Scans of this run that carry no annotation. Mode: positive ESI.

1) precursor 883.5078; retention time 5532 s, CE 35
865.3859   999
864.2997   257
797.2808   231
719.4474   193
720.9974   187
795.8878   178
685.1157   174
822.8873   167
711.4320   162
757.5689   161
445.0867   148
725.4001   143
569.5811   134
502.5189   129
602.9944   128
749.5720   124
809.8426   108
467.3046   105
479.2008   102
409.4341   102
597.5826   102
728.3263   99
691.1539   95
422.4149   92
779.6000   90
713.3158   89
742.4423   89
758.5485   81

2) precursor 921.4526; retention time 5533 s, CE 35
697.3604   999
902.5215   447
903.5986   365
643.4084   210
758.0934   175
884.6705   168
867.4843   161
807.6123   158
819.5386   152
876.4412   147
719.4537   146
862.0491   140
759.7256   138
888.9075   135
874.4695   131
790.2604   125
750.5231   100
885.8167   98
852.2297   95
425.2103   88
621.8449   85
702.5853   85
355.2958   84
860.6375   80
701.7784   80
787.4824   80
821.5003   79
571.2334   76

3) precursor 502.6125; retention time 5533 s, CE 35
484.3730   999
485.4133   555
389.3557   204
453.3994   138
466.4453   120
445.7320   117
334.3155   111
435.1118   93
352.3054   93
335.2325   85
461.5597   82
457.3070   81
273.1698   80
291.1448   77
447.3667   77
467.4371   75
267.2403   72
398.3696   70
317.0956   68
367.2364   66
460.3995   63
416.8738   63
350.4234   62
399.4722   59
411.2375   59
327.2509   56
472.9925   55
429.4257   54

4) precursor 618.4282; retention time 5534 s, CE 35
600.4843   999
582.4720   723
599.4614   585
477.4336   251
221.0685   241
383.3411   199
233.2393   181
255.1888   162
287.2570   139
414.4240   134
567.5077   124
225.0516   122
525.7630   121
347.3079   119
581.7316   117
490.5474   114
267.2050   108
247.2591   99
337.3769   95
431.4431   94
271.3139   93
572.1939   91
345.3750   90
381.3859   90
365.3387   86
564.5646   85
180.8740   85
463.4038   85

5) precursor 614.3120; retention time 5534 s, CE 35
595.4570   999
596.4313   746
568.4103   177
569.4717   150
578.5893   145
521.1318   144
455.3190   142
529.9860   133
437.2973   123
577.6266   116
567.6391   115
441.2955   104
499.7358   91
539.2048   89
573.1904   88
551.2441   87
370.2214   82
367.4233   82
427.4641   80
275.2249   78
486.3426   77
510.1299   71
597.5285   71
433.1555   71
386.4486   70
479.3716   70
418.4399   70
464.5107   69

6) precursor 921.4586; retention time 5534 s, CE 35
697.4662   999
902.5261   883
643.4988   584
903.4268   277
759.6313   244
767.2891   236
874.7722   206
744.5474   204
790.1323   191
492.2834   189
303.2293   172
610.1793   164
611.5550   159
664.3859   156
791.4745   154
630.6281   152
641.4633   151
797.2567   142
863.5087   135
681.6747   133
640.3264   129
391.4095   127
693.5627   122
788.2905   116
355.2932   113
620.4205   110
770.1295   103
660.4692   103

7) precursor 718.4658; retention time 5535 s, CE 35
700.6248   999
583.4084   445
699.6221   422
591.5549   316
351.3121   298
625.4571   292
493.5865   277
359.3054   269
469.5571   249
467.5139   236
701.6938   227
389.2611   212
584.4713   212
249.1790   208
574.4482   205
492.6684   174
491.3779   166
335.3057   158
380.4258   153
546.4513   147
682.6105   143
460.9244   138
562.3762   134
691.2682   131
323.3431   127
509.2927   127
606.5931   125
387.4008   125

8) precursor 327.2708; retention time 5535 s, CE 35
310.2478   999
309.2375   513
129.0359   67
249.2621   59
227.0844   57
282.3163   54
250.2746   52
214.2112   47
292.3309   43
291.1902   42
281.1807   41
142.9631   40
228.1618   35
269.1886   33
111.1046   32
286.2546   31
155.1146   28
299.1625   28
141.0509   27
94.9278   25
130.0590   23
96.9779   22
157.0792   21
300.3138   21
131.0135   21
108.9886   20
169.1364   20

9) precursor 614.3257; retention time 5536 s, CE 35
595.5799   999
596.5212   680
567.8484   196
521.5203   184
578.3674   169
383.0479   166
597.4365   164
397.4111   163
431.1084   133
554.6865   126
553.4289   116
537.9058   116
227.0516   107
581.3229   105
577.1927   105
541.2610   103
293.2985   101
568.7098   100
571.7346   99
199.1349   99
461.5251   98
379.4628   98
565.6028   95
525.3979   86
247.2778   84
363.2012   83
555.5281   82
307.0052   78

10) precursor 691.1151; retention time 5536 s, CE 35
492.3937   999
491.3506   399
493.4026   175
672.4661   159
439.2768   157
440.3039   139
673.5469   112
519.4458   79
413.2596   76
441.2044   39
560.2558   32
644.5926   32
615.6503   31
221.1237   30
546.4899   29
309.1451   29
659.4528   27
477.1796   26
631.6082   24
243.0988   23
616.7617   22
627.2702   21
249.3146   20
211.9325   20

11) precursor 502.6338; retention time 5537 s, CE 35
484.3442   999
485.4283   839
389.3733   305
445.8962   279
273.2784   251
493.2679   248
331.3035   227
443.3229   200
375.7336   184
372.7853   172
307.3040   165
368.3834   144
334.6881   140
466.3441   135
323.1716   132
416.3074   130
417.6740   125
467.2506   121
207.0727   121
293.2335   120
363.4074   117
265.1309   112
415.2758   111
313.3515   111
452.9912   111
251.1658   110
439.5047   104
427.1071   104

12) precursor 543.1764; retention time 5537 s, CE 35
524.3748   999
525.4750   541
507.2292   164
373.3649   157
450.5460   110
259.2740   107
493.3063   73
496.3906   64
409.3568   61
341.3683   57
429.4308   55
511.4706   55
371.1428   55
482.4673   55
343.1529   54
408.4933   53
473.3497   52
420.3486   50
479.1863   48
526.4555   47
377.2421   45
415.3823   44
208.1779   43
393.3536   42
333.3613   42
335.2610   41
209.2453   37
489.2286   37

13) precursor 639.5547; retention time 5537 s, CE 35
621.4664   999
389.3857   502
406.8621   370
611.6025   254
387.2350   244
620.7380   233
371.4004   177
581.4659   111
597.5793   96
607.5041   86
622.5029   82
579.4865   81
477.4731   76
595.4847   73
608.2304   71
505.2406   68
375.1483   65
603.4781   65
465.2361   63
493.5934   62
369.2483   61
311.2851   61
589.2428   60
565.6497   59
593.6005   58
489.0312   58
205.0286   55
329.0573   54

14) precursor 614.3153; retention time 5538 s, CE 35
595.4133   999
596.4313   740
568.4097   240
567.4925   199
409.0012   172
577.6169   146
365.1298   145
565.2891   132
597.4178   124
521.4229   109
425.3247   107
480.3296   105
255.0541   104
571.5239   103
400.8356   102
578.4508   92
359.3207   91
271.0528   90
442.2305   90
316.2328   88
587.2291   84
493.2706   84
564.0273   84
555.4704   83
569.5612   83
233.1785   82
310.3135   81
377.1919   79

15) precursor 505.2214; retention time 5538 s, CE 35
487.2904   999
383.2678   545
486.5277   467
263.0403   292
381.1297   210
399.1491   177
223.2088   168
185.1893   144
245.1660   141
355.2498   141
215.1091   110
369.2450   110
337.3129   100
469.5250   92
459.4463   82
447.4258   79
283.0341   76
227.1639   71
373.1798   71
461.3288   63
319.9459   60
488.3586   58
265.1208   53
444.7973   52
297.1798   49
490.1231   49
371.3195   45
455.4491   45

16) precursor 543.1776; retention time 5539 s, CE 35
524.4105   999
525.5078   753
507.3532   145
293.3197   129
499.3461   107
497.2818   107
259.2284   94
515.5419   90
409.2181   81
287.2229   76
393.4515   66
485.6537   63
373.3767   63
339.0972   62
375.3417   60
486.5866   58
511.3996   55
266.9927   53
220.8802   53
408.2191   44
501.4968   44
313.3072   44
193.0102   42
472.4503   41
345.1888   41
354.9263   40
209.0642   38
261.2493   38

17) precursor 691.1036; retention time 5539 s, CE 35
492.3740   999
491.2947   277
440.3859   232
673.4723   220
672.4661   209
439.3913   100
493.4025   99
519.4785   53
413.2156   42
558.3873   39
288.2553   38
441.4781   37
437.3599   36
615.9213   35
429.4846   33
310.9585   32
571.9796   28
527.1000   27
590.9822   26
534.3939   26
378.3833   26
371.4536   25
337.0511   25
319.1390   25
256.1250   24
655.4190   24
258.9905   23
470.3743   23

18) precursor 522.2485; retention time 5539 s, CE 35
504.4932   999
505.2092   348
184.0771   336
503.6863   149
293.1832   27

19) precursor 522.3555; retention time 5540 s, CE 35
504.4828   999
505.1826   559
184.0809   306
503.5355   59
293.2767   25

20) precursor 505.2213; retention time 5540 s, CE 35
487.3775   999
383.1858   536
263.0132   290
399.1522   270
245.0387   218
369.3012   134
381.2107   124
185.0917   120
223.0827   103
469.3532   103
447.4617   95
354.9363   88
229.1512   86
445.3757   78
265.1436   75
277.3076   73
215.1546   70
419.3232   69
488.2713   67
337.1686   64
420.4918   62
165.1352   57
405.2303   54
429.2910   53
333.1893   44
233.1300   41
363.3159   38
459.5065   37

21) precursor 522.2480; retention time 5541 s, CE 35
504.4680   999
505.2297   314
184.0271   314
503.3633   36

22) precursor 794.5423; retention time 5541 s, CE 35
632.3891   999
775.9410   888
776.7579   859
543.6101   317
511.3130   259
708.4138   253
614.4919   251
766.7732   231
704.1970   219
559.4376   195
398.3550   181
414.2173   178
550.2481   177
790.6124   176
734.6650   174
643.7663   172
663.5172   171
541.6505   171
718.5685   169
755.8954   165
668.8423   164
634.1398   144
673.6129   141
592.3969   135
777.7264   132
607.7689   126
464.4227   124
628.6451   121

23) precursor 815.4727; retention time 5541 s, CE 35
537.3293   999
491.2928   957
797.6210   897
796.6427   887
347.2905   744
565.2642   638
519.4571   514
757.6816   509
549.3829   353
731.5648   316
505.4042   300
507.4192   291
521.2176   272
523.4779   258
771.5220   254
527.4739   236
589.6562   226
506.3752   221
626.5721   204
768.4880   204
534.3259   201
769.5626   178
550.5341   178
543.6580   176
533.3531   172
675.6132   162
471.1541   162
756.6929   157

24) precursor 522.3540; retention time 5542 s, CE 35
504.4169   999
505.3008   286
184.0961   241

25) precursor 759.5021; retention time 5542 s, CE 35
491.5208   999
741.6384   834
715.5672   645
535.5347   522
740.9370   451
465.3304   419
587.6364   324
727.4261   269
509.2929   263
713.5935   223
577.4147   209
594.4002   204
439.4655   191
589.2747   188
658.3618   183
742.7757   178
596.8737   156
497.5789   145
450.3724   141
309.0415   139
627.4657   133
592.3093   131
699.3178   129
287.0486   128
505.2681   125
605.6032   124
609.3276   123
607.1523   122

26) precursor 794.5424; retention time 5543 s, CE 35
776.3303   999
777.0406   336
604.3795   307
632.7664   257
477.0195   201
311.2889   188
562.3903   183
748.1877   164
563.6213   156
450.4673   152
727.3647   150
749.8182   149
632.1319   125
615.5344   120
749.1726   118
512.8589   117
750.7410   112
546.6324   106
381.4081   100
573.6574   95
708.0856   91
547.3875   89
449.3246   85
614.5878   81
736.7510   81
552.1763   73
627.7080   73
761.6080   72

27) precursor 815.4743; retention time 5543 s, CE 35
797.4872   999
491.4127   858
796.3983   655
505.4446   407
565.4084   390
523.3917   359
347.2262   298
549.2699   233
537.3447   217
506.5641   211
519.3450   190
689.3688   164
771.7531   155
479.2806   153
743.4758   144
757.5175   141
653.0247   139
730.5851   137
651.5406   133
681.6154   129
779.4425   129
731.4326   124
769.5339   113
551.5843   112
507.4556   112
584.5129   107
527.3255   103
533.3166   102

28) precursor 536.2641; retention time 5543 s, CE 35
505.1795   999
517.4125   112
518.3808   95
385.0674   89
399.0757   85
504.5626   83
265.1870   44
263.0273   42
487.3051   38
383.1971   38
477.4883   25

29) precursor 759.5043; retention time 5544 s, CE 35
741.6720   999
715.5905   744
465.4314   420
727.3456   420
713.4870   391
491.3322   388
740.9164   261
476.4178   261
685.5419   260
687.6292   260
595.5021   257
723.3981   240
535.5076   229
597.4593   225
463.5379   206
533.5609   188
625.7036   187
561.3669   175
493.3232   171
383.1229   170
631.5181   148
699.5937   146
567.5235   141
541.8724   130
481.3432   122
735.7374   120
671.2523   117
536.4675   115

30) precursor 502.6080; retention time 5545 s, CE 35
484.3885   999
485.3517   740
470.7235   256
331.3135   222
458.7807   207
457.3730   191
471.5122   177
466.3565   172
373.3094   142
217.1341   142
447.2014   141
435.0273   129
352.1816   117
359.3334   116
234.0597   113
426.9018   113
453.3930   111
295.3062   103
428.3204   99
445.7677   98
297.0320   93
231.2058   91
282.1864   91
333.2288   88
456.3365   85
467.3821   85
438.3779   83
486.5134   76

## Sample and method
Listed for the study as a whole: Petroselinum crispum, blank sample
Mass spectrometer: LTQ-FT (Thermo Fisher Scientific)
Sample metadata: organism: Petroselinum crispum; treatment: cultivation shelf grown; cultivar: Paramount; tissue: shoot
Dataset: LC-MS analysis of parsley
